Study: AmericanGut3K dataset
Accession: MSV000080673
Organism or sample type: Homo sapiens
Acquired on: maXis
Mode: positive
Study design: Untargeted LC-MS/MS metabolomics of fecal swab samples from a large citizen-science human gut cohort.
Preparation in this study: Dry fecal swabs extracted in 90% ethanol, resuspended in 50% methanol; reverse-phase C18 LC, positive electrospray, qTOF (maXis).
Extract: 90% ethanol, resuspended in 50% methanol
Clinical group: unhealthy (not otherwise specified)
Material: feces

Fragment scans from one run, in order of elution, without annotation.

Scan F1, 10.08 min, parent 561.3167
183.0639   4; 195.0405   5; 209.0415   7; 222.9690   4; 256.1067   4; 263.2112   9; 282.2262   6; 282.2711   7; 295.1846   6; 310.3111   13; 428.2548   4; 515.3102   17; 517.3168   5; 519.3273   4; 545.2075   8; 547.3870   7; 558.3221   7; 558.5183   5; 559.2491   4; 559.3795   100; 559.5281   44; 561.3236   100

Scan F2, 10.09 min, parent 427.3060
82.9449   6; 90.9747   15; 145.1018   7; 181.1588   7; 184.9812   9; 189.1289   6; 225.0449   6; 233.1426   8; 246.1122   10; 310.8185   6; 344.1880   5; 367.1729   4; 380.2978   5; 383.9510   5; 401.3252   6; 424.4514   7; 425.2566   9; 425.3453   4; 427.3031   100

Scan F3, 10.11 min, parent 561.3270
123.0498   4; 124.0869   12; 158.9685   7; 170.0841   5; 226.9550   7; 245.0984   5; 272.9847   5; 273.1856   5; 282.2808   11; 310.3077   6; 342.0734   4; 382.9948   5; 443.2354   5; 457.2681   7; 469.3160   5; 515.3251   15; 558.3969   5; 559.0087   8; 559.3239   5; 559.3848   77; 559.5193   31; 561.3290   100

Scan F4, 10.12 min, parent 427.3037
77.0073   4; 90.9776   26; 109.1000   3; 163.1182   5; 165.0914   5; 178.9316   5; 181.0793   4; 190.9005   4; 191.1176   5; 193.1230   3; 195.0610   4; 365.1555   3; 381.1890   5; 386.9545   5; 411.3515   5; 425.2092   7; 425.2778   5; 427.3002   100

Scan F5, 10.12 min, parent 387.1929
80.9468   21; 163.1487   22; 174.8410   17; 283.1620   47; 284.1165   22; 295.1887   14; 315.2994   20; 341.1985   59; 342.1931   17; 349.0845   26; 367.1289   14; 383.2773   13; 385.1773   17; 385.2509   100; 385.2974   30

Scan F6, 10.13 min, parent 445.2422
107.9672   3; 165.0935   4; 175.0298   2; 180.1255   3; 185.9119   3; 226.1188   4; 247.1414   3; 270.9615   2; 299.7629   3; 303.1354   3; 312.1218   4; 341.1965   2; 399.2374   6; 402.1773   3; 427.3019   3; 427.4603   5; 441.2946   3; 443.3031   7; 443.3276   9; 443.4331   4; 445.2395   100

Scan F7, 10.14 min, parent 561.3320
90.9766   4; 115.0720   4; 126.0946   4; 158.9637   4; 171.1348   4; 241.1070   5; 255.1530   4; 284.0473   3; 311.1387   3; 348.8604   4; 403.8970   4; 411.2734   3; 457.2757   4; 469.3116   3; 486.3551   3; 495.2722   5; 516.3257   6; 558.3595   8; 558.4515   3; 559.3830   100; 559.5198   30; 561.3293   99

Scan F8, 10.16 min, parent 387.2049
181.0802   19; 218.9236   24; 242.2030   21; 283.1482   21; 341.1980   47; 371.2206   16; 385.1223   14; 385.2637   100; 385.3114   25; 385.3555   33

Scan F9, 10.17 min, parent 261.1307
90.9776   12; 161.0903   4; 172.0797   3; 228.9011   6; 230.8808   5; 251.9083   3; 261.1279   100

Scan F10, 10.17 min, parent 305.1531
287.1346   5; 303.0659   9; 303.1379   19; 303.1799   8; 303.3095   4; 305.1566   100

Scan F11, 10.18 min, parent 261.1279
90.9767   11; 91.9812   5; 148.0191   4; 261.1306   100

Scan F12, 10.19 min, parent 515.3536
181.9469   7; 215.1810   4; 229.2131   4; 240.9647   6; 256.2609   4; 283.2642   6; 289.0992   4; 311.1772   5; 319.2277   5; 361.0832   4; 457.3347   8; 467.3503   4; 505.7299   3; 512.5184   8; 512.6790   3; 513.3396   4; 513.4054   5; 515.3563   100

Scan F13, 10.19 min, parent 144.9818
121.9664   100; 131.9612   26; 133.9602   2; 144.9818   24

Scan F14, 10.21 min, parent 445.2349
117.0869   3; 140.0638   4; 146.9769   6; 247.1686   3; 249.1723   3; 270.1487   4; 308.2896   3; 312.2265   3; 360.9949   5; 382.9733   3; 389.1599   3; 399.2391   7; 400.2384   3; 405.0002   2; 421.1113   3; 440.4974   3; 442.4395   2; 443.2953   18; 443.3330   5; 445.2415   100

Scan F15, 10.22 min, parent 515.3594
133.0809   2; 171.1317   4; 277.1363   5; 283.2621   5; 308.7427   6; 377.2222   3; 382.9712   3; 421.2162   5; 433.0044   3; 445.9652   3; 453.2209   4; 457.1932   3; 470.3174   3; 499.0215   3; 512.2717   4; 512.5223   5; 513.5087   7; 515.3550   100

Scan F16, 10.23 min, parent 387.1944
197.0839   7; 216.9215   9; 219.0571   5; 220.9628   6; 223.0648   4; 235.0952   5; 241.1131   6; 252.1174   4; 283.1739   4; 322.9810   5; 341.1867   10; 385.2560   38; 385.3397   5; 387.1984   100

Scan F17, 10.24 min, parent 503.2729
168.0772   40; 177.1196   26; 221.1151   32; 235.1571   37; 256.2608   41; 283.1369   31; 339.2881   38; 341.2053   31; 437.2066   31; 446.2606   28; 454.3568   36; 455.3057   38; 457.2762   100; 458.2788   33; 458.8554   31; 459.2814   28; 460.1806   31; 500.3452   37; 501.2069   33; 501.3126   75; 501.3453   70; 501.3850   49

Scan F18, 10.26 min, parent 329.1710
90.9807   100; 146.0975   40; 263.8919   71; 268.3018   32; 283.1630   57; 312.3428   39; 327.1830   26

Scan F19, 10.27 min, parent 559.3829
85.0700   8; 87.0457   22; 90.9801   8; 99.0809   6; 107.9661   8; 111.1149   8; 222.9785   11; 224.2583   8; 254.9810   6; 257.1102   6; 306.8946   7; 391.3201   8; 503.3065   7; 515.3240   25; 517.3255   8; 521.2561   8; 537.7900   8; 556.3123   6; 556.4008   6; 557.3748   20; 557.4521   6; 559.3843   100

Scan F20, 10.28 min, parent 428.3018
90.9764   100; 135.0788   54; 218.0547   46; 253.0993   58; 359.2144   46; 386.9770   60; 388.9940   38; 392.4727   32

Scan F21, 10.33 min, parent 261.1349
90.9751   4; 169.0881   6; 261.1318   100

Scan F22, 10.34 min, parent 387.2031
133.0841   2; 175.9564   5; 200.0784   3; 233.1887   3; 257.0946   4; 260.0619   4; 262.0582   4; 282.9386   3; 283.1476   5; 295.1893   3; 300.9543   4; 339.3494   5; 341.1948   7; 342.2037   10; 359.1665   2; 385.2652   19; 385.3523   4; 387.1986   100

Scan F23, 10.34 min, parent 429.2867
90.9753   14; 117.9591   6; 165.0815   5; 171.1420   3; 177.1330   3; 191.1122   4; 219.1355   5; 223.0903   3; 226.9549   6; 257.2664   7; 290.9588   3; 403.1246   4; 403.3741   3; 409.9729   5; 411.9502   4; 427.3054   100

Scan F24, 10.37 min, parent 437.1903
80.9419   2; 85.0935   2; 98.9838   100; 116.9343   3; 185.0522   2; 225.1222   3; 226.9633   5; 243.2862   2; 267.1799   6; 268.1846   3; 277.1349   2; 319.1542   3; 367.3337   3; 376.9721   3; 379.1764   2; 395.0068   3; 420.3080   2; 435.2342   4

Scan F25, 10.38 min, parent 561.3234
117.0915   5; 135.1202   5; 139.0725   5; 151.1509   5; 168.9763   5; 226.9489   4; 270.9948   5; 310.3080   4; 335.0657   6; 385.3455   5; 458.2806   10; 482.3832   7; 493.0161   6; 501.3108   4; 515.3220   25; 518.5897   8; 522.9995   5; 537.5211   6; 555.6598   4; 559.3810   100; 559.5170   59; 561.3240   98

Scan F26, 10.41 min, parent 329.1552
87.0419   8; 90.9762   18; 91.1145   6; 91.9802   5; 98.9841   7; 123.0422   10; 133.0833   7; 158.9620   13; 192.9492   9; 235.8962   5; 246.9771   7; 284.1578   5; 284.2108   5; 286.9939   8; 311.3149   5; 329.1566   100

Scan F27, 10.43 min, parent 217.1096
135.9299   43; 150.9304   54; 173.1206   54; 202.0779   100

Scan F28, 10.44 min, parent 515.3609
131.0682   4; 172.0344   2; 216.9348   3; 283.2611   5; 313.2889   4; 346.9876   6; 349.1219   4; 350.9944   4; 370.2445   3; 381.8208   3; 444.9883   2; 457.3351   3; 469.3088   6; 469.3575   3; 499.3430   4; 512.3724   3; 513.5051   3; 513.5415   2; 515.3550   100

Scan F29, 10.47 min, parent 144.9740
121.9667   100; 131.9605   11

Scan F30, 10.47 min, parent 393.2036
90.9752   25; 121.0990   31; 158.9676   70; 226.9476   31; 322.9782   32; 323.9564   33; 331.1760   18; 340.9598   26; 391.1500   27; 391.1986   100; 391.2481   25

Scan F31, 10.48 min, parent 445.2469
90.9765   21; 193.1889   13; 205.1331   19; 218.9984   23; 342.1928   18; 375.1690   21; 376.1810   13; 378.9878   25; 390.7033   15; 392.4407   14; 399.2391   99; 400.2321   18; 400.9413   14; 406.9565   13; 407.0262   15; 409.2297   18; 429.2302   15; 439.2527   19; 442.3745   19; 443.2906   100; 443.3301   63; 443.3730   11

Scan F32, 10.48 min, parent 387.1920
133.0876   20; 205.1220   15; 218.9221   11; 247.1589   14; 283.1537   20; 299.1483   12; 341.1955   98; 372.2455   21; 384.7035   17; 385.2501   100

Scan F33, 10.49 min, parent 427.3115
120.9891   4; 131.9238   4; 139.0333   3; 165.0957   5; 201.0226   3; 298.9998   5; 322.1546   4; 365.0143   4; 379.3004   6; 402.9876   3; 404.9995   2; 425.2016   2; 425.2956   9; 427.3061   100

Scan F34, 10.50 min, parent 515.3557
90.9742   5; 175.0493   3; 212.2111   4; 219.0825   4; 230.9832   3; 302.2111   4; 333.1505   4; 351.2425   8; 365.1910   5; 378.8847   3; 411.1724   4; 426.8320   4; 451.1135   4; 469.3200   5; 494.0020   3; 512.3063   5; 512.4918   4; 513.2665   3; 513.3287   5; 513.5109   5; 515.3544   100

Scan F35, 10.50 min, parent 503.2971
133.9812   39; 149.8550   23; 184.8907   42; 226.9604   29; 248.8572   25; 397.7238   34; 399.2346   99; 412.0602   22; 433.0135   36; 435.9969   27; 440.4027   23; 449.0100   36; 455.1845   29; 457.1678   30; 457.2846   100; 499.8505   21; 500.9745   27; 501.2970   53; 501.3629   58

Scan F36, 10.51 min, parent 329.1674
90.9587   53; 91.9801   92; 152.1378   47; 158.9637   81; 187.0365   100; 234.8568   61; 235.9025   72; 283.1504   86; 310.3154   56; 312.3376   56; 327.0504   56; 327.2042   56; 327.2578   47; 327.3842   92

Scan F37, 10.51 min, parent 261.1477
124.0850   100; 249.9126   66
